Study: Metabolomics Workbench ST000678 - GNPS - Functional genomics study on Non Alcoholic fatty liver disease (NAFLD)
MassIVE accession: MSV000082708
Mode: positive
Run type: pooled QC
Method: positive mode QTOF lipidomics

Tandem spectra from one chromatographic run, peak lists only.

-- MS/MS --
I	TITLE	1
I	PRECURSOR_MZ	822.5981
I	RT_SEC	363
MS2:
184.0731 / 13
762.4608 / 2
764.5488 / 20
764.5732 / 15
764.6035 / 2
806.5649 / 17
806.5989 / 2
814.5794 / 2
822.5944 / 100

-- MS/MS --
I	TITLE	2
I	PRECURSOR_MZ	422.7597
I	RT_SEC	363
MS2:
86.0950 / 3
295.1950 / 4
367.1918 / 100
372.2745 / 3
422.7561 / 26

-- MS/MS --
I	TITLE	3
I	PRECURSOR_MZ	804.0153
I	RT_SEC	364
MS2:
184.0711 / 77
301.1455 / 4
413.2595 / 27
621.4689 / 46
621.4985 / 25
745.5500 / 3
782.5720 / 100
783.5522 / 48
783.5809 / 46
784.5488 / 7
784.5825 / 10
804.0227 / 31

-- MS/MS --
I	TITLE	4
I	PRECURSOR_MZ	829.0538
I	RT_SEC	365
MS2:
146.9818 / 3
513.2369 / 4
623.4867 / 4
623.5123 / 7
624.5010 / 4
645.4814 / 100
646.4879 / 34
769.4778 / 97
770.4818 / 39
770.5779 / 7
807.5726 / 6
829.0568 / 19

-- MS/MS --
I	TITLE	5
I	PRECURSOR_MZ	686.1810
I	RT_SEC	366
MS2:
207.0297 / 4
223.0654 / 9
265.0169 / 2
266.9997 / 7
281.0508 / 21
297.0818 / 10
341.0197 / 3
355.0693 / 65
371.0999 / 47
373.0810 / 5
429.0854 / 13
447.0927 / 3
669.1520 / 4
686.1833 / 100

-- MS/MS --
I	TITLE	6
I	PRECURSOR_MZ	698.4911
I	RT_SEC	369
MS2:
119.0863 / 16
547.4001 / 2
561.3684 / 2
663.4503 / 3
681.4713 / 100
698.5010 / 49

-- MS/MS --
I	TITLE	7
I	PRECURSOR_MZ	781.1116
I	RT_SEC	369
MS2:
146.9814 / 15
184.0730 / 47
185.0739 / 5
465.2362 / 8
575.4843 / 8
575.5135 / 19
597.4831 / 55
597.5129 / 16
598.4958 / 8
721.4747 / 100
722.4894 / 15
758.5670 / 26
759.5762 / 33
760.5648 / 21
760.5911 / 12
761.5805 / 25
761.6180 / 6
762.5409 / 10

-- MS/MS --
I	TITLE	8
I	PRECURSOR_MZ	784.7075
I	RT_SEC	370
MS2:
125.0002 / 4
184.0733 / 100
185.0764 / 43
186.0777 / 18
782.0707 / 8

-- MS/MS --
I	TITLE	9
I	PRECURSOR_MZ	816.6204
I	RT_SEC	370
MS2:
184.0732 / 11
758.5699 / 100
816.6208 / 24

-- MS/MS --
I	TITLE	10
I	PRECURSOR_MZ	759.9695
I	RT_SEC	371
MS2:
86.0974 / 3
124.9998 / 7
184.0730 / 100
185.0758 / 30
757.1508 / 5

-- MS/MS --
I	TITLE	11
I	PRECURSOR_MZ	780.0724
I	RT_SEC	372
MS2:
146.9776 / 3
184.0727 / 52
185.0777 / 5
597.4786 / 6
597.4987 / 8
721.4809 / 12
758.5668 / 77
759.5753 / 100
760.5766 / 56

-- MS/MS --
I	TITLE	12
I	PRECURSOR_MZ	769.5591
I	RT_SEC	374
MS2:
184.0727 / 26
185.0740 / 2
502.3297 / 3
575.5046 / 3
597.4828 / 9
721.4769 / 12
758.5658 / 100
759.5768 / 3

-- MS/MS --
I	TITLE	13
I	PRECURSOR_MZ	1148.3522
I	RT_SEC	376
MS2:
184.0679 / 4
597.4534 / 4
721.4634 / 12
721.5059 / 3
758.5657 / 66
759.5641 / 3
780.5477 / 100
781.5812 / 3
1148.3369 / 51

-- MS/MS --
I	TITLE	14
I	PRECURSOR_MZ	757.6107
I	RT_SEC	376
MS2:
184.0729 / 100
185.0735 / 9
496.3331 / 2

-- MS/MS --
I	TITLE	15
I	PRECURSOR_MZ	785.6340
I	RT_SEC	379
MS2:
86.0981 / 3
125.0000 / 7
184.0732 / 100
185.0758 / 42
523.3558 / 3
783.0821 / 15

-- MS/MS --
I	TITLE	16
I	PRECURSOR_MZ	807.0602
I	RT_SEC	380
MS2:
146.9794 / 6
184.0736 / 34
601.5121 / 24
621.4963 / 4
623.5051 / 73
624.4998 / 12
747.4921 / 100
748.4995 / 14
783.5616 / 3
784.5745 / 3
784.5932 / 4
785.6119 / 3
786.5887 / 9
807.0621 / 31

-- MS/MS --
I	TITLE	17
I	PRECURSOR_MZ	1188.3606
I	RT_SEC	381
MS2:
184.0724 / 12
601.5240 / 3
623.4949 / 5
624.4938 / 4
747.4984 / 6
748.4819 / 4
748.5070 / 6
758.5601 / 7
784.5847 / 75
785.5858 / 45
786.5804 / 8
806.5660 / 77
807.5525 / 18
807.5802 / 43
808.5324 / 7
808.5803 / 38
809.6003 / 4
1188.3606 / 100

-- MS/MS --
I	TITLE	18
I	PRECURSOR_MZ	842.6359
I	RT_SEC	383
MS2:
184.0735 / 10
784.5862 / 100
842.6366 / 25

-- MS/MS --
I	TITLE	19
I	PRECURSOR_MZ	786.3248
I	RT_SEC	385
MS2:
124.9997 / 4
184.0735 / 100
185.0766 / 27
186.0778 / 9
784.0823 / 4

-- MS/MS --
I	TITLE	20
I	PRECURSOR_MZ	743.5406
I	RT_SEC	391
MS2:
124.9990 / 2
184.0735 / 100
185.0766 / 18
502.3289 / 2
503.3353 / 3
601.5188 / 5
602.5239 / 57
741.2044 / 3

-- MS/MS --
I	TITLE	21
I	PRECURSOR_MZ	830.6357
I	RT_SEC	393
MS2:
184.0727 / 16
647.4979 / 8
743.5913 / 2
760.5961 / 2
771.4712 / 3
771.4982 / 7
771.6229 / 2
772.5858 / 100
830.6259 / 20

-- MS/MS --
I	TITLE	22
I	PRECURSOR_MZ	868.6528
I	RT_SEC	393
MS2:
184.0733 / 11
768.5839 / 2
810.5984 / 100
868.6587 / 27

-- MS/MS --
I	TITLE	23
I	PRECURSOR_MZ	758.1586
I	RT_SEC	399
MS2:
124.9987 / 2
184.0730 / 100
185.0744 / 4

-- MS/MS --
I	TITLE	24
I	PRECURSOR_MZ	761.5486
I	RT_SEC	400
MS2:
86.0978 / 3
124.9998 / 7
184.0730 / 100
185.0755 / 44
496.3401 / 2
497.3428 / 3
578.5261 / 2
759.1601 / 13

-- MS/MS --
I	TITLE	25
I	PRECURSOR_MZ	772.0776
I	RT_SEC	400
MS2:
86.0964 / 2
125.0023 / 4
184.0733 / 100
185.0742 / 11
577.5224 / 2
599.5047 / 9
600.4929 / 3
723.4958 / 6
724.4955 / 10
760.5884 / 43
761.5636 / 10
761.5905 / 30
772.0728 / 14

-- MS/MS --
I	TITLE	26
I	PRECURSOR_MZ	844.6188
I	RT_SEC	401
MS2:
184.0729 / 15
761.5903 / 4
786.5989 / 100
844.6281 / 90

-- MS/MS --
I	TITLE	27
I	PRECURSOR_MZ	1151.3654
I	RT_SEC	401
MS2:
184.0692 / 4
756.6100 / 14
760.5706 / 50
760.5966 / 11
760.6136 / 6
782.5225 / 7
782.5670 / 100
783.5865 / 15
794.6316 / 11
1151.3534 / 55

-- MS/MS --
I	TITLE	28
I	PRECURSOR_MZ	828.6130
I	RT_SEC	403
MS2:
184.0724 / 11
769.5043 / 1
770.6042 / 15
828.6100 / 100

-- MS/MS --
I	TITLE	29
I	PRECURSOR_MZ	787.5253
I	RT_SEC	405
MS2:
86.0976 / 3
125.0002 / 7
184.0730 / 100
185.0756 / 42
524.3666 / 2
525.3715 / 3
785.0917 / 14

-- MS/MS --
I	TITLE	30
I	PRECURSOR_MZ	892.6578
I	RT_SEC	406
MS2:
184.0696 / 20
184.0796 / 9
526.3441 / 5
568.5571 / 5
627.5357 / 28
809.5899 / 13
832.5305 / 7
834.5850 / 7
834.6091 / 100
874.6751 / 20
892.6659 / 48

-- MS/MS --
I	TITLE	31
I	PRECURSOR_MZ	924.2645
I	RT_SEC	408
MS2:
207.0298 / 2
223.0637 / 3
266.9923 / 2
281.0488 / 6
297.0839 / 3
341.0192 / 11
355.0715 / 26
371.1008 / 26
415.0327 / 2
429.0900 / 20
445.1179 / 20
503.1189 / 4
519.1378 / 5
810.5821 / 2
889.2172 / 8
889.2449 / 7
889.2667 / 2
924.2713 / 100

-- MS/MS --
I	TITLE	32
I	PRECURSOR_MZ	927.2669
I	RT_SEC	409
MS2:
282.0565 / 15
341.0247 / 13
343.0272 / 9
355.0724 / 14
356.0739 / 11
357.0772 / 12
374.0953 / 10
429.0956 / 15
430.0793 / 13
430.1035 / 14
431.0804 / 9
445.1254 / 18
446.1259 / 16
787.6052 / 11
812.6406 / 10
892.2319 / 22
892.2735 / 11
927.2675 / 100

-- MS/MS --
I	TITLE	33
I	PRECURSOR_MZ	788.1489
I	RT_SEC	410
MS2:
86.0977 / 2
125.0002 / 5
184.0737 / 100
185.0766 / 19
785.0901 / 2

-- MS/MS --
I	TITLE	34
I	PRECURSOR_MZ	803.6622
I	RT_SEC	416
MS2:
184.0724 / 20
185.0695 / 1
388.2832 / 1
413.2551 / 1
413.2737 / 1
465.3462 / 1
603.5292 / 1
604.5428 / 1
744.5721 / 3
745.5936 / 28
745.6772 / 1
776.6285 / 1
796.5830 / 1
796.6200 / 1
803.6505 / 100

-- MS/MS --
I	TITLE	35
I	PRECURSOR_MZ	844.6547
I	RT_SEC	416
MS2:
184.0721 / 10
786.5977 / 100

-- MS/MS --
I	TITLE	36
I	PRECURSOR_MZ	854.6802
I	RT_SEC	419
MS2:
184.0723 / 8
796.6187 / 100
854.6901 / 9

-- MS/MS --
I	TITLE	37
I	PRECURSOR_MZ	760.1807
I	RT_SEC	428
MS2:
124.9999 / 4
184.0728 / 100
185.0742 / 3
741.6216 / 3

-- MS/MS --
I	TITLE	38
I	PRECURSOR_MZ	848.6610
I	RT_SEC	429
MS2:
184.0722 / 13
185.0771 / 1
789.6217 / 6
790.6194 / 43
848.6520 / 100

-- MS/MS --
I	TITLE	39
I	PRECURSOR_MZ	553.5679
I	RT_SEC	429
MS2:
252.2677 / 4
253.2709 / 4
264.2690 / 44
265.2726 / 46
282.2794 / 7
283.2826 / 7
505.5132 / 5
517.5166 / 15
535.5283 / 100

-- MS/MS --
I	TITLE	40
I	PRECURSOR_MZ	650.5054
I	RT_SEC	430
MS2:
334.2388 / 16
334.2499 / 4
650.4965 / 100

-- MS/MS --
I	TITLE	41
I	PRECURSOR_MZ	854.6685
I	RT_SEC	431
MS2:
184.0725 / 11
630.5578 / 2
794.6306 / 2
796.6204 / 100
854.6700 / 18

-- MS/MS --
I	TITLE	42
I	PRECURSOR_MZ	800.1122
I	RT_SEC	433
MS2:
125.0023 / 4
184.0738 / 100
185.0731 / 12
186.0751 / 4
605.5350 / 6
627.5534 / 3
748.5433 / 3
788.5906 / 10
788.6119 / 52
789.6190 / 66
792.6776 / 11
800.1240 / 7

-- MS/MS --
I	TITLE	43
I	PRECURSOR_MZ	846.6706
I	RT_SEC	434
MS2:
184.0732 / 12
788.6141 / 100

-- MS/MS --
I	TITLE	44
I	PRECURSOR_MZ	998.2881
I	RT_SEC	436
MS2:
221.0810 / 1
223.0633 / 1
266.9980 / 2
281.0503 / 5
297.0818 / 1
341.0182 / 5
355.0692 / 16
371.1009 / 17
415.0367 / 1
429.0866 / 13
445.1183 / 12
503.1057 / 6
519.1382 / 2
725.1609 / 1
741.1903 / 1
947.2219 / 1
963.2486 / 11
998.2863 / 100

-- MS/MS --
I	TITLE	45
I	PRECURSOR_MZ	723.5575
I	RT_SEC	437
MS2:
254.2495 / 2
579.5270 / 2
580.5197 / 3
580.5419 / 15
580.5646 / 2
580.6789 / 3
581.5446 / 21
582.5425 / 78
723.5597 / 100

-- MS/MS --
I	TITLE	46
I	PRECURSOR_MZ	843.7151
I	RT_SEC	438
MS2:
184.0727 / 17
785.5663 / 3
785.6500 / 100

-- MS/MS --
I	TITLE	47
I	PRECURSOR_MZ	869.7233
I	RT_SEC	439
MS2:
184.0738 / 12
811.6669 / 100

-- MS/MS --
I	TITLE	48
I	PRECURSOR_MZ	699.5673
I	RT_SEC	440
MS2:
59.0618 / 9
579.4982 / 8
579.5402 / 23
601.4996 / 12
601.5234 / 4
639.4371 / 4
639.4612 / 4
639.4933 / 4
699.5668 / 100

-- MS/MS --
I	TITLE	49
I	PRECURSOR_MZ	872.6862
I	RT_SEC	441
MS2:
184.0727 / 13
439.2711 / 3
814.6298 / 100

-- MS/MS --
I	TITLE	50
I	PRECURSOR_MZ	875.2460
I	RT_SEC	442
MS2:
59.0623 / 4
124.9990 / 2
184.0719 / 55
185.0752 / 4
788.6078 / 3
788.6477 / 5
816.6409 / 6
816.6692 / 8
817.6353 / 19
875.2523 / 100

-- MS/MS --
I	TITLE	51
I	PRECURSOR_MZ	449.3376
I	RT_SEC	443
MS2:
59.0631 / 38
250.2683 / 2
419.3044 / 17
419.8106 / 2
449.3356 / 100

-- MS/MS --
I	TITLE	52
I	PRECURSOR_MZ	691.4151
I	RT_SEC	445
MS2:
301.1427 / 42
413.2645 / 100
413.2845 / 26
429.3747 / 4
559.4177 / 4
691.4231 / 46

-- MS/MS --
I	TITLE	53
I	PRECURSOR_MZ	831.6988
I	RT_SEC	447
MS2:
184.0726 / 20
771.6143 / 1
773.6420 / 33
813.6664 / 1
831.6905 / 100

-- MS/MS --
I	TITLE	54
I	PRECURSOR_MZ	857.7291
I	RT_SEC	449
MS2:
184.0730 / 14
799.6683 / 100
857.7184 / 22

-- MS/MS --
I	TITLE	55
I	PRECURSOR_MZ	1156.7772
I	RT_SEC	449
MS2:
589.4773 / 18
590.4830 / 17
590.5291 / 1
821.6377 / 1
821.6555 / 1
822.6732 / 2
994.7224 / 1
1156.7714 / 100

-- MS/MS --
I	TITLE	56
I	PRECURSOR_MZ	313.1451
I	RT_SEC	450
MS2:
65.0378 / 3
91.0542 / 82
149.0246 / 100
205.0829 / 38
281.2450 / 9
284.9103 / 12
313.1420 / 81

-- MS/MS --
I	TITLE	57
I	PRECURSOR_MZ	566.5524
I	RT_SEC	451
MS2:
59.0646 / 6
223.0910 / 7
224.2404 / 5
236.2326 / 17
241.0980 / 7
241.1156 / 7
264.2688 / 10
465.3916 / 14
493.3813 / 16
548.5323 / 100
549.4495 / 11
549.5041 / 11
549.5190 / 11
549.5456 / 11
566.5460 / 83

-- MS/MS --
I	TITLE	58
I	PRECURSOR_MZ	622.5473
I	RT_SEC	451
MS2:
111.0812 / 2
325.2709 / 5
325.2913 / 3
327.2824 / 3
327.2965 / 3
337.2736 / 14
587.4998 / 100
605.5068 / 5
605.5294 / 4
605.5511 / 2
620.5665 / 4

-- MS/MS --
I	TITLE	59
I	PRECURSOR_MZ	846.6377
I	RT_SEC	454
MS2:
184.0719 / 18
184.1782 / 2
185.0762 / 3
663.5605 / 5
787.5365 / 3
787.5684 / 10
787.6569 / 6
788.6681 / 100
846.6295 / 99

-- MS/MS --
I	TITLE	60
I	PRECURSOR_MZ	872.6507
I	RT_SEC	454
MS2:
184.0721 / 13
787.6778 / 3
813.5599 / 3
813.5931 / 4
813.6761 / 5
814.6841 / 100
872.6429 / 68

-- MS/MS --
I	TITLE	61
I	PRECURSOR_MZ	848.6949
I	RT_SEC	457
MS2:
184.0724 / 100
790.6310 / 96

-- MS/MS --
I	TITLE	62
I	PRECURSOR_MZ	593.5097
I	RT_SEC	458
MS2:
313.2711 / 37
337.2773 / 14
339.2906 / 10
575.4942 / 100
575.5424 / 31
593.5023 / 63

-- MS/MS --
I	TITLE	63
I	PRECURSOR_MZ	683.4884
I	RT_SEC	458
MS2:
497.2668 / 7
498.2803 / 6
552.3369 / 2
553.3419 / 5
554.3377 / 8
609.3774 / 2
609.4034 / 5
610.3934 / 17
665.4678 / 3
666.4598 / 100
683.4910 / 13

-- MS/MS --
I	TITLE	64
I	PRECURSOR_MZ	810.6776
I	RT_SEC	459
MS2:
184.0731 / 4
626.5867 / 8
627.5885 / 54
750.5770 / 13
751.5810 / 100
808.0836 / 3

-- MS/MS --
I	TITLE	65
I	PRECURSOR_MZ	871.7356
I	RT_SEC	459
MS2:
184.0724 / 19
813.6837 / 100
871.7418 / 17

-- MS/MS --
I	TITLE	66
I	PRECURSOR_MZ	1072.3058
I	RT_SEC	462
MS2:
221.0825 / 1
223.0634 / 1
266.9989 / 1
281.0503 / 4
297.0820 / 1
341.0183 / 4
355.0697 / 15
371.1009 / 15
415.0385 / 1
429.0876 / 10
445.1181 / 10
503.1078 / 4
519.1381 / 2
577.1241 / 1
799.1837 / 1
1021.2433 / 1
1037.2727 / 12
1072.3092 / 100

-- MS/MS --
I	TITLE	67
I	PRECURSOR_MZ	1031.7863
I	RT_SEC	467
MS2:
413.2671 / 21
641.5080 / 100
641.5396 / 7
641.5626 / 2
824.5643 / 9
836.6882 / 6
900.6608 / 6
1031.7719 / 54

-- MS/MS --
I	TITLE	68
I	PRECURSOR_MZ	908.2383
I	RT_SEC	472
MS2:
223.0639 / 1
266.9981 / 2
281.0517 / 6
297.0802 / 2
341.0191 / 5
355.0692 / 16
371.0984 / 19
429.0875 / 9
445.1189 / 12
447.0994 / 1
503.1078 / 1
519.1364 / 2
521.1194 / 1
850.6599 / 1
908.2387 / 100

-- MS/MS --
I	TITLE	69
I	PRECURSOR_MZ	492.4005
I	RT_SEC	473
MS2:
102.1285 / 67
149.0210 / 3
391.2759 / 7
410.4287 / 33
411.0908 / 9
462.3199 / 15
492.3974 / 100

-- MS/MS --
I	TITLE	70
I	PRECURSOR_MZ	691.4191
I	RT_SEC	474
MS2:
301.1428 / 34
413.2645 / 100
691.4161 / 33

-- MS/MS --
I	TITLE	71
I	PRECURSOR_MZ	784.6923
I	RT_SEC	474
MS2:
264.2680 / 22
586.5911 / 11
604.6023 / 41
622.6129 / 7
766.6536 / 100

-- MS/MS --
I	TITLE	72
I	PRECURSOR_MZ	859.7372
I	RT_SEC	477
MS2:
184.0727 / 20
560.4015 / 2
560.4168 / 2
562.4159 / 2
776.5509 / 3
801.6851 / 100
824.6464 / 3

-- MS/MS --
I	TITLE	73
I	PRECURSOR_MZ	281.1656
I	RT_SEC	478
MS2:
57.0737 / 2
121.0264 / 3
122.0315 / 9
123.0313 / 3
149.0230 / 50
150.0249 / 76
151.0281 / 100
205.0780 / 2
206.0874 / 12
207.0888 / 20
281.1621 / 32

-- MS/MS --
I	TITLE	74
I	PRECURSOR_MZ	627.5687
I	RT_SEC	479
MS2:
59.0639 / 39
237.1214 / 7
271.2414 / 30
327.2551 / 83
328.2560 / 50
339.2806 / 59
355.2827 / 26
410.3276 / 9
546.5353 / 32
578.5467 / 22
592.5201 / 33
592.5374 / 100
610.4830 / 51
617.5341 / 45
